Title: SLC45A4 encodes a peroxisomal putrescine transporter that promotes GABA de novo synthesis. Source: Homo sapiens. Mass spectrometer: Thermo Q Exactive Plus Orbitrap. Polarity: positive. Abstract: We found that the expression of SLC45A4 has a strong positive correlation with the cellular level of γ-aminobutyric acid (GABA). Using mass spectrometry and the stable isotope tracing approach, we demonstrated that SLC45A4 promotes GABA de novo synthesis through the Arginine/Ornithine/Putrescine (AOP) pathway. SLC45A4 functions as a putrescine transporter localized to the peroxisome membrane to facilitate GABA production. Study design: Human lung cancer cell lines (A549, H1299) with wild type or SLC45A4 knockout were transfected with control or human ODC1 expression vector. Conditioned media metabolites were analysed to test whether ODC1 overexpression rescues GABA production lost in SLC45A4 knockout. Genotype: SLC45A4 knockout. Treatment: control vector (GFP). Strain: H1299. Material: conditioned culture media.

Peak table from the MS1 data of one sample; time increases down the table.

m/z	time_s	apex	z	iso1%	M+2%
87.092	4	1.7e5	-	-	-
73.077	6	7.2e4	-	-	-
201.976	26	6.8e4	-	-	-
264.144	29	4.4e4	-	-	-
225.029	42	6.8e4	-	-	-
537.879	43	1.6e5	-	-	-
578.906	43	1.2e5	-	-	-
552.911	43	9.1e4	-	-	-
569.937	43	7.1e4	-	-	-
537.879	50	2.1e5	1	19	-
578.906	50	1.8e5	1	23	-
614.939	50	6.5e4	-	-	-
535.884	50	4.3e4	-	-	-
552.911	50	1.4e5	-	-	-
569.937	50	1.0e5	-	-	-
597.913	50	7.1e4	-	-	-
342.239	56	4.8e4	-	-	-
569.937	59	2.3e5	-	-	-
597.912	59	1.6e5	-	-	-
614.939	59	1.5e5	-	-	-
535.884	59	9.5e4	-	-	-
576.911	59	7.8e4	-	-	-
214.988	59	6.9e4	-	-	-
619.882	59	5.1e4	-	-	-
535.884	67	1.8e5	-	-	-
576.911	67	1.4e5	-	-	-
214.988	67	1.4e5	-	-	-
595.935	67	1.2e5	-	-	-
588.959	67	1.0e5	-	-	-
619.883	67	8.3e4	-	-	-
610.933	67	6.3e4	-	-	-
612.942	67	5.1e4	-	-	-
256.014	67	4.7e4	-	-	-
801.553	68	5.5e4	-	-	-
392.288	68	6.7e4	-	-	-
473.318	69	5.3e4	-	-	-
491.293	69	4.8e4	-	-	-
508.319	70	7.1e4	-	-	-
227.183	70	4.9e4	-	-	-
531.372	70	4.9e4	-	-	-
698.500	70	4.2e4	-	-	-
444.380	70	2.1e5	1	23	-
209.154	70	1.1e5	-	-	-
502.317	70	7.3e4	-	-	-
490.345	70	7.2e4	-	-	-
384.348	70	6.8e4	-	-	-
341.317	71	8.7e4	-	-	-
338.342	71	2.2e5	1	26	-
354.337	71	1.6e5	-	-	-
403.233	71	8.4e4	-	-	-
422.347	71	7.8e4	-	-	-
198.186	71	6.6e4	-	-	-
876.589	71	5.3e4	-	-	-
780.540	71	4.8e4	-	-	-
95.086	71	4.4e4	-	-	-
408.308	71	1.1e5	-	-	-
378.321	71	8.4e4	-	-	-
766.525	71	7.1e4	2	73	-
383.279	71	5.5e4	-	-	-
177.038	71	4.6e4	-	-	-
352.321	72	1.7e5	1	32	-
492.324	72	1.5e5	-	-	-
545.351	72	1.3e5	-	-	-
438.379	72	1.1e5	-	-	-
482.406	72	8.8e4	-	-	-
502.374	72	8.3e4	-	-	-
336.326	72	7.2e4	-	-	-
788.537	72	7.0e4	2	86	-
685.436	72	6.6e4	-	-	-
414.215	72	6.4e4	-	-	-
466.375	72	6.3e4	-	-	-
744.511	72	6.3e4	2	78	-
487.298	72	6.1e4	-	-	-
526.432	72	5.8e4	-	-	-
802.554	72	5.4e4	-	-	-
410.374	72	5.0e4	-	-	-
438.343	72	1.9e5	-	-	-
350.290	72	1.9e5	-	-	-
768.538	72	1.2e5	1	50	-
407.302	72	1.1e5	-	-	-
394.353	72	1.1e5	-	-	-
412.390	72	1.0e5	-	-	-
526.396	72	9.9e4	-	-	-
350.327	72	8.4e4	-	-	-
810.550	72	8.1e4	2	68	-
546.401	72	7.7e4	-	-	-
227.201	72	6.9e4	-	-	-
458.348	72	6.8e4	-	-	-
424.364	72	6.3e4	-	-	-
468.390	72	5.3e4	-	-	-
336.311	72	5.0e4	-	-	-
414.321	72	4.6e4	-	-	-
210.019	72	4.4e4	-	-	-
394.316	72	2.2e5	1	23	-
449.349	72	8.6e4	-	-	-
832.561	72	8.1e4	2	64	-
355.246	72	8.0e4	-	-	-
405.261	72	6.9e4	-	-	-
453.168	72	6.0e4	-	-	-
284.295	72	5.5e4	-	-	-
